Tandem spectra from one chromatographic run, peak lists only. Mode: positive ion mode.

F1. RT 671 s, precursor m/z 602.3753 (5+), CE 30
221.1385 84
229.6516 22
243.1513 33
251.6642 23
597.6201 85
597.8704 100
598.1209 81
598.3716 43
602.3782 79
723.4487 27

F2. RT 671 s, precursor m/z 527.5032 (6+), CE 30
221.1386 83
229.6529 16
237.0758 100
243.1518 35
251.6647 19
265.1645 30
281.1017 24
283.1750 18
325.1278 16
472.6107 16

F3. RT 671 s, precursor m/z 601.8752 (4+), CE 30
177.1121 100
199.1255 35
205.1069 20
221.1386 59
229.6519 21
243.1515 30
251.6647 19
597.6204 34
597.8708 46
598.1229 29

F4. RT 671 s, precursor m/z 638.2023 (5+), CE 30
221.1385 100
243.1514 30
251.6645 30
631.3920 45
631.5937 34
634.5989 58
634.7990 98
634.9985 79
635.1998 33
638.2042 44

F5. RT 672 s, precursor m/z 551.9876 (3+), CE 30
124.0806 7
133.0858 52
149.0234 25
177.1121 25
193.0495 59
199.1257 8
221.1382 13
237.0759 100
238.0791 11
281.1021 12

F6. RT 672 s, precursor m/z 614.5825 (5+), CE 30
221.1385 100
243.1516 38
265.1643 24
273.6782 21
283.1751 20
305.1868 38
306.1894 39
607.9717 20
611.1801 47
611.3787 39

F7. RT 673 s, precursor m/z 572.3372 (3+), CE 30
133.0858 47
149.0234 27
177.1121 21
193.0495 66
221.1384 10
237.0758 100
238.0792 10
281.1019 8
731.4583 12
731.9597 8

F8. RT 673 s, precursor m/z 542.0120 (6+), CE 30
229.6519 26
237.0760 100
243.1517 40
251.6652 24
265.1648 31
281.1022 22
283.1753 24
309.1915 18
353.2176 16
481.6093 18

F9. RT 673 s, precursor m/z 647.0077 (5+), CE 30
243.1516 43
251.6643 26
265.1645 34
615.2805 31
640.1993 41
643.4048 31
643.6050 100
643.8036 79
644.0043 48
647.0078 40

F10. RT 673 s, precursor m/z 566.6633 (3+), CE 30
124.0804 6
133.0859 58
149.0235 24
177.1122 25
193.0496 56
199.1252 8
221.1387 12
237.0759 100
238.0792 10
281.1020 11

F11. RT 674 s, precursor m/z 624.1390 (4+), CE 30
177.1122 100
199.1254 37
221.1387 61
243.1517 22
619.6343 30
619.8845 43
620.1304 24
620.3862 18
624.1413 33
767.4710 18

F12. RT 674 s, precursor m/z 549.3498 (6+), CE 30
229.6517 45
237.0761 36
243.1515 100
243.6530 34
251.6648 52
265.1646 70
283.1748 55
300.1916 42
309.1916 38
371.2267 36

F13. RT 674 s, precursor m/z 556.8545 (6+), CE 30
229.6519 24
237.0759 100
243.1515 45
251.6653 19
265.1650 32
281.1022 16
283.1753 23
516.6337 21
551.1802 24
551.3488 17

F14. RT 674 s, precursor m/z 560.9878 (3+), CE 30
124.0806 17
133.0858 100
146.0938 12
149.0234 20
177.1121 55
193.0495 34
199.1252 21
221.1386 27
237.0758 60
281.1017 15

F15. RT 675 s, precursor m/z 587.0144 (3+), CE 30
133.0858 42
149.0234 23
177.1121 20
193.0495 58
221.1385 11
237.0758 100
238.0792 11
281.1020 8
753.4722 13
753.9735 9

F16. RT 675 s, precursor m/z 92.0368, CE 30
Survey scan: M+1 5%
51.7465 14
52.0187 75
59.9305 13
61.8363 15
67.8408 100
73.6624 12

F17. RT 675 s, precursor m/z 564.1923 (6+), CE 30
243.1516 100
243.6533 30
251.6647 50
265.1644 62
273.6781 40
283.1752 47
300.1912 32
327.2013 34
353.2172 31
558.6862 31

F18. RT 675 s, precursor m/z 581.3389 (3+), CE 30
133.0858 57
149.0234 24
177.1121 29
193.0495 51
199.1254 9
221.1383 16
237.0759 100
238.0793 11
243.1514 6
281.1019 14

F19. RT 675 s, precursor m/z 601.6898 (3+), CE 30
133.0858 57
149.0234 30
177.1121 28
193.0495 85
221.1386 14
237.0758 100
238.0791 11
281.1021 9
775.4853 12
775.9855 8

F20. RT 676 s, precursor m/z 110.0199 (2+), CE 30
58.8692 12
60.5329 12
67.8316 31
67.8355 100
97.4220 30
97.4285 30
200.2475 13
209.6641 13

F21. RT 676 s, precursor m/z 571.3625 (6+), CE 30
237.0759 100
243.1518 36
251.6642 15
265.1647 23
281.1018 21
283.1743 18
325.1284 15
327.2010 15
565.8550 30
566.0217 16

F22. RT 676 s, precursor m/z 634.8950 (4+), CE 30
177.1120 100
199.1254 28
221.1385 50
229.6523 19
243.1512 24
251.6648 17
630.6397 21
630.8896 43
631.1406 19
634.9011 20

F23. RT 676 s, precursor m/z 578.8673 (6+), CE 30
243.1518 100
251.6647 57
265.1649 86
273.6776 59
283.1752 49
560.4066 91
573.1923 56
573.3594 62
573.5271 45
576.1990 48

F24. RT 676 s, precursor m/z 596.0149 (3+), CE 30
133.0858 54
149.0233 24
177.1120 27
193.0494 51
194.0529 7
199.1252 7
221.1386 15
237.0757 100
238.0790 14
281.1021 12

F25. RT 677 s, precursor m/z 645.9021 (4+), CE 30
177.1122 100
193.0496 34
199.1253 35
205.1070 16
221.1387 57
641.6458 26
641.8964 43
642.1467 27
645.9079 28
811.4987 16

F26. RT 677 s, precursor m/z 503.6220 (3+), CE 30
110.0362 100
110.5378 11
124.0808 15
133.0859 86
149.0234 13
177.1122 36
193.0496 27
221.1384 16
237.0759 16
281.1021 18

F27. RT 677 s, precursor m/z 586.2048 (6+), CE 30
243.1518 100
251.6646 57
265.1650 66
273.6780 49
281.1024 58
353.2175 44
545.9857 47
580.5322 63
580.6974 75
583.3703 51

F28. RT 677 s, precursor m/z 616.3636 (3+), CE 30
133.0859 50
149.0235 27
177.1123 24
193.0496 73
221.1386 12
237.0760 100
238.0793 11
281.1023 10
797.4992 12
797.9996 8

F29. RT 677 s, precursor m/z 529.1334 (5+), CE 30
193.0497 33
199.1254 67
205.1077 24
221.1389 100
243.1514 31
281.1017 35
283.1755 25
325.1297 21
494.3388 24
512.3486 30

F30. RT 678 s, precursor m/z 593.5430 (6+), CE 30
251.6644 65
265.1647 88
283.1749 84
309.1908 60
344.1739 55
587.8719 64
588.0364 100
590.7071 60
590.8724 96
591.0365 61

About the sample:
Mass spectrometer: Thermo Scientific Q Exactive Plus
